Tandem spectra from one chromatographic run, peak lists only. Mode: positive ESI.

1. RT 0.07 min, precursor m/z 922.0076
152.0531 6
321.9268 6
482.8494 6
493.8736 6
564.8561 5
566.7157 7
643.8380 7
653.6138 12
700.1154 5
922.0063 100

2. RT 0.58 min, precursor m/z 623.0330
331.9530 12
393.9707 19
413.9789 13
415.9734 12
455.9879 19
475.9938 20
477.9903 34
540.0061 87
558.0175 29
623.0312 100

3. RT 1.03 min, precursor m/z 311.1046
180.0788 6
219.0309 6
240.0876 6
257.0403 6
284.0889 10
293.0959 7
302.1003 98
303.0976 8
304.0990 8
311.1060 100

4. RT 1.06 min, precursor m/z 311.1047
162.0661 7
174.0688 3
256.0910 7
274.0947 3
279.1013 3
284.0868 12
285.0923 4
302.0995 100
303.1001 10
311.1045 88

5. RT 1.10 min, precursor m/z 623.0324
331.9535 14
393.9720 23
413.9760 15
415.9706 15
455.9875 16
475.9939 21
477.9888 33
540.0049 91
558.0151 31
623.0311 100

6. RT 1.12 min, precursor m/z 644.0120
191.0764 12
226.9524 3
300.8979 3
320.1084 28
321.1114 17
322.1159 13
342.0867 3
364.0727 7
532.1647 3
644.0104 100

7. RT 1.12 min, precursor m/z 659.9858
250.0774 6
283.0425 29
306.0703 6
324.0793 93
325.0787 10
342.0899 100
343.0940 15
346.0609 7
364.0730 22
500.0466 7

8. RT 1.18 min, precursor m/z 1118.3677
320.1086 100
321.1112 13
322.1124 3
639.2094 14
640.2122 4

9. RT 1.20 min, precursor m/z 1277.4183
320.1088 100
321.1115 14
322.1157 2
639.2097 15
640.2167 4
958.3126 3

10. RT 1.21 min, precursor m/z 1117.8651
320.1094 100
321.1118 12
322.1130 2
639.2091 12
640.2257 2

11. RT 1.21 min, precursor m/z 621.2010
302.0977 17
320.1093 100
321.1112 12
393.9699 12
413.9780 6
455.9863 9
475.9944 8
477.9893 14
540.0061 43
558.0132 15

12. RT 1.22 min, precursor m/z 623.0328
302.0991 18
320.1090 87
393.9713 23
413.9784 13
455.9878 17
475.9951 19
477.9906 31
540.0052 86
558.0165 26
623.0312 100

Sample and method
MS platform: maXis
Study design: Bacterial isolates cultured from the skin of Panamanian rocket frogs were extracted and profiled by LC-MS/MS to map metabolites onto a 3D frog model. Isolates come from dorsal and ventral body regions of four frogs. Controls include an R2A medium blank and pure compounds.
Run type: standard
Material: tetrodotoxin
Study: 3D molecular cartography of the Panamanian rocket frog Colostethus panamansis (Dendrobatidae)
